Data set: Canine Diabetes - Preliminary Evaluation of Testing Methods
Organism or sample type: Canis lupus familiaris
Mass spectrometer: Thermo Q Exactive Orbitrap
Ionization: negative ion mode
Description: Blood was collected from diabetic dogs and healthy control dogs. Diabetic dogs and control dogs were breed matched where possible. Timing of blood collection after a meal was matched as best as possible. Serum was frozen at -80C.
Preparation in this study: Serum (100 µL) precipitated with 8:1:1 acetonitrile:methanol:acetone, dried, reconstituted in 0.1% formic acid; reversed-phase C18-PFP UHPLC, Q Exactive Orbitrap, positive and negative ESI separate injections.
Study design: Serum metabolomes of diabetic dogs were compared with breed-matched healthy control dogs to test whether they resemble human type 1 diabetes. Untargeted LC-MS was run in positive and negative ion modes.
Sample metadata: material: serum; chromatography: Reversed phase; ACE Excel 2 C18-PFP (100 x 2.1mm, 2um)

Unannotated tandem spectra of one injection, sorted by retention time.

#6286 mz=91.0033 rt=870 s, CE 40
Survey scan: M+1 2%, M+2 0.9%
++++ (>50%): [64.0187, 60.1615, 67.1020, 65.0137, 55.8158, 53.3110]

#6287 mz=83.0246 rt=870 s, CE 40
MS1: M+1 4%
+ (<4%): [66.9585, 68.0008]
++++ (>50%): [83.0247]

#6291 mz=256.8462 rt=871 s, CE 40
++ (4-15%): [99.9258, 92.0875]
++++ (>50%): [116.9286]

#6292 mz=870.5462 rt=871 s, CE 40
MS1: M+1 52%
++ (4-15%): [554.0510, 137.8547, 510.0345, 74.0001]
+++ (15-50%): [575.6603]
++++ (>50%): [112.9856]

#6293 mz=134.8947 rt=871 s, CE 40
++ (4-15%): [99.9258]
++++ (>50%): [134.8947]

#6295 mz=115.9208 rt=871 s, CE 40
++ (4-15%): [97.9312]
++++ (>50%): [99.9258]

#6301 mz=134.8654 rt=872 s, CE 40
+++ (15-50%): [99.9256]
++++ (>50%): [134.8657]

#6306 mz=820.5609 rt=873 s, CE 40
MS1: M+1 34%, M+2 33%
++ (4-15%): [117.9286, 594.0228, 116.0349, 383.6529]
+++ (15-50%): [279.2343, 92.0881]
++++ (>50%): [116.9286]

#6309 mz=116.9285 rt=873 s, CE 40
+++ (15-50%): [99.9258]
++++ (>50%): [116.9286]

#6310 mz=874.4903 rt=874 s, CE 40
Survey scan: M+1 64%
++ (4-15%): [99.9258]
++++ (>50%): [116.9286]

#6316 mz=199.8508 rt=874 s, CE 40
++ (4-15%): [162.8398, 164.8358]
++++ (>50%): [199.8512, 99.9256]

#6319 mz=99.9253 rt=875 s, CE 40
+ (<4%): [83.9306]
++ (4-15%): [97.9310]
++++ (>50%): [99.9258]

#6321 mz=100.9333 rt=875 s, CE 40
+ (<4%): [83.9304]
++++ (>50%): [100.9334]

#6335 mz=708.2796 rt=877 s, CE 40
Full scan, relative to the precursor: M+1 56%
+ (<4%): [99.9254]
++ (4-15%): [184.9160]
++++ (>50%): [116.9287]

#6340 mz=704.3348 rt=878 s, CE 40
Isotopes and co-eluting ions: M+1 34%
++ (4-15%): [80.1889, 359.5988, 134.1141, 63.5709, 64.5739]
++++ (>50%): [112.9857]

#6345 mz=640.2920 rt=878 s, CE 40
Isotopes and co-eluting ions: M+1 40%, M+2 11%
++ (4-15%): [99.9257]
++++ (>50%): [116.9286]

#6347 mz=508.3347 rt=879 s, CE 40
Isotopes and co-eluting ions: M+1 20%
+ (<4%): [152.9955]
++ (4-15%): [224.0694, 283.2927]
+++ (15-50%): [78.9586]
++++ (>50%): [283.2647]

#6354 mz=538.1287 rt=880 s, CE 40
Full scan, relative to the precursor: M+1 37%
+++ (15-50%): [102.9294, 203.8986, 66.9248]
++++ (>50%): [99.9258]

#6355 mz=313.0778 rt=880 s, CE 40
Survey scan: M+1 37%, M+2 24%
++ (4-15%): [203.1717, 146.1423]
+++ (15-50%): [93.0010, 74.9902]
++++ (>50%): [91.0217]

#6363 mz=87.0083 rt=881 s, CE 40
++ (4-15%): [81.8887, 60.2895]
++++ (>50%): [87.0083]

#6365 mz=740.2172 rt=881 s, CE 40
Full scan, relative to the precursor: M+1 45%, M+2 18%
+ (<4%): [317.6103, 115.5250, 208.1644]
++ (4-15%): [99.9255]
++++ (>50%): [116.9286]

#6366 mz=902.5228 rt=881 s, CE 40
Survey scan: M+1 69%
++++ (>50%): [116.9286]

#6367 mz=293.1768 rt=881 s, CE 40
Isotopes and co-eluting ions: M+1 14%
+++ (15-50%): [193.1599, 293.1783, 149.9413, 108.8612]
++++ (>50%): [96.9599]

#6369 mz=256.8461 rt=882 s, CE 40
+ (<4%): [99.9254]
++++ (>50%): [116.9287]

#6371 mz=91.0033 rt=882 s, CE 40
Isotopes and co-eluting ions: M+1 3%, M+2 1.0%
++++ (>50%): [65.0140, 88.6266]

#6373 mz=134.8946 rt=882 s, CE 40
++ (4-15%): [99.9257]
++++ (>50%): [134.8946]

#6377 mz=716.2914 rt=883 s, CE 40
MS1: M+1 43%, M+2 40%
++ (4-15%): [78.9586, 130.9398, 650.4346]
+++ (15-50%): [146.9235, 102.9336, 92.0875]
++++ (>50%): [90.9331]

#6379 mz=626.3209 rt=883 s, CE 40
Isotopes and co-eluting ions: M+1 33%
++ (4-15%): [314.2450, 336.2952, 329.2289, 173.9874, 469.1161, 373.7430, 176.9226]
+++ (15-50%): [330.2114]
++++ (>50%): [102.9565]

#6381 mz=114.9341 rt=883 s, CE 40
+ (<4%): [68.9950]
+++ (15-50%): [97.9311]
++++ (>50%): [114.9342]

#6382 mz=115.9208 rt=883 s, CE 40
++ (4-15%): [97.9311]
++++ (>50%): [99.9258]

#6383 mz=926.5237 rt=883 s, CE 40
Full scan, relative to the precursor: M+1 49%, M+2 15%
++ (4-15%): [99.9257, 92.0878]
++++ (>50%): [116.9287]

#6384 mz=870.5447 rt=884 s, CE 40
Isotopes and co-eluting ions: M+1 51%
+++ (15-50%): [353.0810, 280.9418, 530.7822]
++++ (>50%): [112.9856]

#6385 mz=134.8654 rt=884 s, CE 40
+++ (15-50%): [99.9257]
++++ (>50%): [134.8657]

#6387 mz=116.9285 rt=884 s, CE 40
+++ (15-50%): [99.9258]
++++ (>50%): [116.9286]

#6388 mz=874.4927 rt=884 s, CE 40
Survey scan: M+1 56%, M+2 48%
++ (4-15%): [99.9258]
++++ (>50%): [116.9286]

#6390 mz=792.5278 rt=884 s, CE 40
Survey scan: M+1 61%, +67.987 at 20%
++ (4-15%): [654.8945, 119.0219, 168.1352]
+++ (15-50%): [255.2334]
++++ (>50%): [279.2336]

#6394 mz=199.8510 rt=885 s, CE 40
++ (4-15%): [164.8358, 162.8390, 52.9061, 65.9141]
++++ (>50%): [199.8518, 99.9257]

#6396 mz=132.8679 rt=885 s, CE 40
+ (<4%): [97.9311, 65.0139, 115.9206, 91.0299]
++++ (>50%): [132.8679]

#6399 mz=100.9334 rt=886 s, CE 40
+ (<4%): [83.9301]
++++ (>50%): [100.9334]

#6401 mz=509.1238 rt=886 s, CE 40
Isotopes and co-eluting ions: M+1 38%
+++ (15-50%): [177.9032, 283.2635, 115.9211, 177.9410, 315.1002, 64.9459]
++++ (>50%): [509.1236, 99.9258]

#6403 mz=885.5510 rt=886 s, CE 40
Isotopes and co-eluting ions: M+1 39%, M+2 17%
+++ (15-50%): [885.5496, 283.2652, 602.9788, 433.8033]
++++ (>50%): [78.9585]

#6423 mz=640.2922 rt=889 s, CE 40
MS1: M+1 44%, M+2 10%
++ (4-15%): [99.9255]
++++ (>50%): [116.9285]

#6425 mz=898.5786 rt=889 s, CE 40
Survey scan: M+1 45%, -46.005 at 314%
++ (4-15%): [868.0810, 453.3391, 634.8634, 632.4160, 114.9338, 82.9278, 329.2296]
+++ (15-50%): [112.9856]
++++ (>50%): [116.9287]

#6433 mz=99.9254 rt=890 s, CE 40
+ (<4%): [78.9127]
++ (4-15%): [97.9311]
++++ (>50%): [99.9258]

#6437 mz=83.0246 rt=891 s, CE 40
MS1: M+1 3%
+ (<4%): [68.0010, 81.1044]
++++ (>50%): [83.0246]

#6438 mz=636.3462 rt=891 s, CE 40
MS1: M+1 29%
++ (4-15%): [175.8118, 219.8776, 330.7962, 105.9982]
+++ (15-50%): [283.2650, 122.9854, 78.9585]
++++ (>50%): [69.0340, 113.0247, 112.9860]

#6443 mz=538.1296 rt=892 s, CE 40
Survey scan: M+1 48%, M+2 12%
+++ (15-50%): [474.1339, 102.9289, 68.0199, 216.2216]
++++ (>50%): [99.9258]

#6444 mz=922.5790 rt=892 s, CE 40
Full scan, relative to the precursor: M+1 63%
+++ (15-50%): [311.0618, 374.0641, 630.5294, 98.1271, 410.1766, 90.9292]
++++ (>50%): [112.9860]

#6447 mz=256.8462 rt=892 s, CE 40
++ (4-15%): [99.9257]
++++ (>50%): [116.9286]

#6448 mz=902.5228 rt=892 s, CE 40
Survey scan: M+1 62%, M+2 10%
++ (4-15%): [99.9259]
++++ (>50%): [116.9286]

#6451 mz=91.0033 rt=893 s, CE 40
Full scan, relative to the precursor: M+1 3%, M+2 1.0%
++++ (>50%): [62.8776, 50.1283, 62.7492]

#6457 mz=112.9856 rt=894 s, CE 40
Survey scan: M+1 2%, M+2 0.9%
+ (<4%): [112.9854]
++++ (>50%): [68.9952]

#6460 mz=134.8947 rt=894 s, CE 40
++ (4-15%): [99.9257]
++++ (>50%): [134.8947]

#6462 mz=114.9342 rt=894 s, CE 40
+ (<4%): [68.9952]
+++ (15-50%): [97.9311]
++++ (>50%): [114.9342]

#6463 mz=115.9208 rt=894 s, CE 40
++ (4-15%): [97.9312]
++++ (>50%): [99.9258]

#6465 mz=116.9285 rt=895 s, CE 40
+ (<4%): [100.9258]
+++ (15-50%): [99.9257]
++++ (>50%): [116.9286]

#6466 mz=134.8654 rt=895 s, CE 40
+++ (15-50%): [99.9257]
++++ (>50%): [134.8658]

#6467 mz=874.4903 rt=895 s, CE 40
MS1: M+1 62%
++ (4-15%): [99.9257]
++++ (>50%): [116.9287]

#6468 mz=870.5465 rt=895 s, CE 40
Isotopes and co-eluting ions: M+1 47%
++ (4-15%): [63.0772]
+++ (15-50%): [729.5172, 210.8868, 460.0471, 183.8652, 70.0037]
++++ (>50%): [112.9856]

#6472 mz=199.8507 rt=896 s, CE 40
++ (4-15%): [162.8406, 128.0750]
+++ (15-50%): [164.8367]
++++ (>50%): [199.8519, 99.9256]
